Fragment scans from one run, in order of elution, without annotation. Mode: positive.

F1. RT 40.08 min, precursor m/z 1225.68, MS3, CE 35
over 50%	1197.7722 1207.6281 1208.7424
15 to 50%	980.5612 981.6925 1180.6143 1206.5471
4 to 15%	616.4595 818.6147 861.2843 963.5645 964.6678 979.5803 1025.1263 1062.7170 1110.5295 1111.4797 1179.0531 1179.8093 1190.6733 1195.7908 1196.8069

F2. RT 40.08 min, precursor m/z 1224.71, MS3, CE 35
over 50%	1196.6835 1206.4868 1207.6553
15 to 50%	962.5195 980.1913 1205.5353
4 to 15%	703.5576 764.3763 799.6102 816.5131 842.5500 860.6195 861.7832 935.6910 963.6024 979.0015 980.8071 1061.2684 1092.0511 1178.7008 1179.3391 1195.4185

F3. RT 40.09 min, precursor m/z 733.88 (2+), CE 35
over 50%	1223.6569
15 to 50%	244.1698 1224.7501
4 to 15%	603.7827 652.2112 660.9193 725.1687 963.6272 1059.5804 1060.5984 1205.6948 1206.6718
up to 4%	612.3116 647.0091 661.5410 909.5601 1110.6171

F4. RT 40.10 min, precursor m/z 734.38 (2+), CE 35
over 50%	1223.6724 1224.6674
15 to 50%	244.2229
4 to 15%	603.7189 604.3555 612.6280 652.2119 661.1286 725.2846 963.5471 1059.6115 1060.7003 1205.7461 1206.6597 1225.5836
up to 4%	595.2747 647.1523 726.0195 1111.5232

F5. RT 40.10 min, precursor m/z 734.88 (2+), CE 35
over 50%	1223.6757 1224.6517
15 to 50%	244.1313 1225.6342
4 to 15%	603.7136 647.1934 652.1561 660.8740 661.5381 716.4890 725.3142 909.5259 963.7014 1059.6143 1060.6068 1110.6764 1205.6240 1206.6460 1207.6445
up to 4%	598.6146 604.5526 726.0288

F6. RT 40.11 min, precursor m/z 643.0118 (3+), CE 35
over 50%	818.8058
15 to 50%	631.8583 819.7051
4 to 15%	292.1689 685.1151 790.2269
up to 4%	635.6716 809.9973 874.2888

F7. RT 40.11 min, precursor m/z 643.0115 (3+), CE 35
over 50%	818.5264 819.1425
15 to 50%	631.6563 790.2244
4 to 15%	292.1435 635.5046 810.2628
up to 4%	275.0316 578.9970 685.0228

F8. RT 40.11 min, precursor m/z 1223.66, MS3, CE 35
over 50%	1206.6824
15 to 50%	979.5114 1195.6617 1205.6390
4 to 15%	616.2952 816.3618 859.5093 962.5073 1081.6028 1109.7267 1126.6001 1177.2755 1178.6530 1188.3499
up to 4%	592.4798 609.3455 745.5685 798.7743 934.4600 945.5457 1023.1031 1060.6807

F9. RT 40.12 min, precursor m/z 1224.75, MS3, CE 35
over 50%	1196.6678 1206.7222 1207.8219
15 to 50%	962.6533 979.6808 980.5455 1205.8835
4 to 15%	588.6909 617.2432 816.4933 817.6093 860.7511 973.5032 1023.4249 1070.3516 1082.6022 1162.6611 1178.1974 1179.0216 1179.7898 1189.3838 1195.3689

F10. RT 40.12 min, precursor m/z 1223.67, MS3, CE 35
over 50%	1195.6173 1205.7612 1206.7244
15 to 50%	616.1953 979.6187 1178.7606
4 to 15%	609.6243 746.6246 798.3443 831.4644 859.4764 860.6653 918.5012 947.8630 961.5669 962.3363 1060.6782 1076.6427 1081.3230 1109.5135 1187.7554 1188.5896

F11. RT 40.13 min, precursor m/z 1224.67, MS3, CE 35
over 50%	1195.5635 1205.7928 1206.7021 1207.7178
15 to 50%	979.5717 980.6113 1196.5991
4 to 15%	502.4255 615.4989 616.4850 746.5115 799.1428 859.3585 961.6454 963.6145 1060.6985 1061.7416 1081.9081 1109.5638 1178.6305 1179.7124 1189.6030

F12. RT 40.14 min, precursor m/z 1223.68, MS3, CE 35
over 50%	1195.6152 1205.6534 1206.6385
15 to 50%	979.5985 1060.5942
4 to 15%	502.3062 615.2827 616.3187 746.5931 788.2893 816.5676 859.3209 860.4965 909.4373 929.3857 951.9850 961.6621 1081.7412 1091.6055 1126.4819 1177.7542 1178.5710

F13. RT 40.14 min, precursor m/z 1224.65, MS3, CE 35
over 50%	1195.7401 1205.7007 1206.6481 1207.6886
15 to 50%	979.5764 980.5599 1194.8904 1196.6741
4 to 15%	571.2135 616.5270 816.6116 825.6857 833.8124 952.4882 962.0447 962.9581 1060.7516 1061.6304 1177.5690 1178.5459 1179.6060 1188.9504

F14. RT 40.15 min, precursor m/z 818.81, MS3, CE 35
over 50%	644.4366 810.2339
15 to 50%	577.3867 645.4676 684.9578 753.0043 801.3585 802.0775
4 to 15%	464.4180 480.0146 532.1249 549.3672 579.1440 594.3002 626.6351 627.4443 635.4142 636.0217 676.9208 685.5993 743.8144 809.5308

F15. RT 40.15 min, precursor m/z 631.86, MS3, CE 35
over 50%	521.8896 620.3131
15 to 50%	313.9412 323.0854 428.4283 496.4435 513.3631 524.1208 527.2766 544.6505 581.6115 587.7172 593.9344 595.3690 596.3548 606.3149 623.0881
4 to 15%	272.1468 297.3369 553.2953 579.6794 618.0786

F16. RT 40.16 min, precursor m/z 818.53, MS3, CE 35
over 50%	685.0587 752.8182 801.3034 809.9834
15 to 50%	367.1432 627.5306 635.6678 644.4243 743.7587 761.6509 810.6447
4 to 15%	464.3267 480.3669 512.7987 532.4399 549.4618 578.3562 594.5566 645.6641 695.6334 753.5712 802.1107

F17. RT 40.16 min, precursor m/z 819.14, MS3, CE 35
over 50%	810.1778
15 to 50%	644.5600 752.5283 801.3745
4 to 15%	289.1948 365.1722 367.1017 417.4190 464.3422 480.3448 577.5634 594.2974 627.5092 645.5387 684.9524 685.5881 741.5651 743.6827 753.1931 759.5200 761.7219 802.0663

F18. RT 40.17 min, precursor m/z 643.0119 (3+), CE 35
over 50%	818.7950
15 to 50%	631.7269
4 to 15%	292.1836 790.3772 819.6525
up to 4%	579.1913 635.5188 685.1833 810.2527

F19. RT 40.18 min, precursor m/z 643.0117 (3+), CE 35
over 50%	818.7767
15 to 50%	631.6354
4 to 15%	292.0695 790.2187 810.2115
up to 4%	819.9415

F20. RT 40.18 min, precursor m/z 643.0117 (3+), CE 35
over 50%	818.8315
15 to 50%	631.6099 819.7375
4 to 15%	292.0754 632.3470 790.0425 790.7036
up to 4%	579.1780 635.4313 810.1572

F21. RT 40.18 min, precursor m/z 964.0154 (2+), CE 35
over 50%	644.6188 818.5411 819.2582 946.8408 955.6917 1042.6561 1156.6705 1269.7856
15 to 50%	627.4802 790.0574 810.2167 889.3388 898.0943 947.7723 1025.6747 1043.6337 1139.6183 1157.6880 1270.8110 1283.5607 1284.6101 1368.7057

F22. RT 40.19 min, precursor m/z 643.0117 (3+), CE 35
over 50%	818.8950
15 to 50%	631.8030 819.6949
4 to 15%	292.1692 635.6130 790.3935
up to 4%	685.1504 791.1533 810.2263 820.8378

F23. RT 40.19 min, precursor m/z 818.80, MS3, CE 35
over 50%	810.1379
15 to 50%	644.5153 685.2508 752.7414 801.3687
4 to 15%	381.1771 452.3536 464.2227 480.3236 522.2457 532.2272 576.3990 577.3315 594.4221 626.6099 627.4406 635.7365 645.5252 741.8265 743.7917 761.4246 802.2291

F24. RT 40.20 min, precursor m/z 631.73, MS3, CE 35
over 50%	522.1544 524.3477 595.4708 620.4788
15 to 50%	286.1573 305.6348 314.0576 447.7471 496.3292 497.2131 513.2679 514.3323 523.0076 578.4037 579.1675 593.5876 596.3492 606.4406 616.7217 623.2390
4 to 15%	297.2516 570.5268

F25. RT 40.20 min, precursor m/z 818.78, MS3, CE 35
over 50%	644.5526 810.0448
15 to 50%	577.3008 684.9114 752.6108 761.5877 801.3279 810.6856
4 to 15%	339.3013 417.4252 452.4731 464.1067 480.1244 532.0964 549.4121 594.4503 627.5063 635.6962 676.6169 685.6370 743.7990 802.1694

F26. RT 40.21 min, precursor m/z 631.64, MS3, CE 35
over 50%	522.0989 595.4240 620.2504
15 to 50%	305.8736 313.9971 314.9429 411.0576 417.3393 496.4364 513.3671 524.2278 527.2604 570.9694 578.8555 593.3398 620.9086 623.4361
4 to 15%	473.4156 474.9131 479.3015 561.4171 587.5932

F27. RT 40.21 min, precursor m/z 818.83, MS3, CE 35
over 50%	801.5667 810.1398
15 to 50%	644.5326 685.1802 752.9733
4 to 15%	365.1871 480.1085 521.9854 549.4005 550.2638 577.4474 578.6888 594.3097 626.8277 627.5688 645.4415 676.7231 704.7858 743.3776 744.2465 752.3615 753.7362

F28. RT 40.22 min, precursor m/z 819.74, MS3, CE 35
over 50%	810.4336
15 to 50%	644.4878 645.5153 753.2170 801.7142 811.0933
4 to 15%	268.2840 366.1188 436.2706 465.2391 577.0960 578.1634 579.3109 594.5556 627.5681 628.4290 646.6636 685.4405 743.8755 744.6002 762.0325 802.4854

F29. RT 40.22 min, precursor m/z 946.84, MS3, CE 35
over 50%	524.4620 890.2507 929.4020 937.8943
15 to 50%	377.1263 449.3341 496.7883 623.3341 623.9785 684.7480 701.3183 736.7491 769.5536 775.1497 783.3892 790.6308 824.7800 873.7812 880.8044 881.7121 893.5074 930.2154

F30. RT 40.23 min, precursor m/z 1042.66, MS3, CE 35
over 50%	1025.7166
4 to 15%	527.5733 530.4520 610.5291 627.6606 644.6269 754.5810 910.6858 928.7104 953.7009 955.8949 965.6179 1008.5079 1024.5947

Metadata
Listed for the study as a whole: food metagenome, blank sample
Acquired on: LTQ-FT (Thermo Fisher Scientific)
Sample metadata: organism: food metagenome; food: Cheeses (processed)
Study: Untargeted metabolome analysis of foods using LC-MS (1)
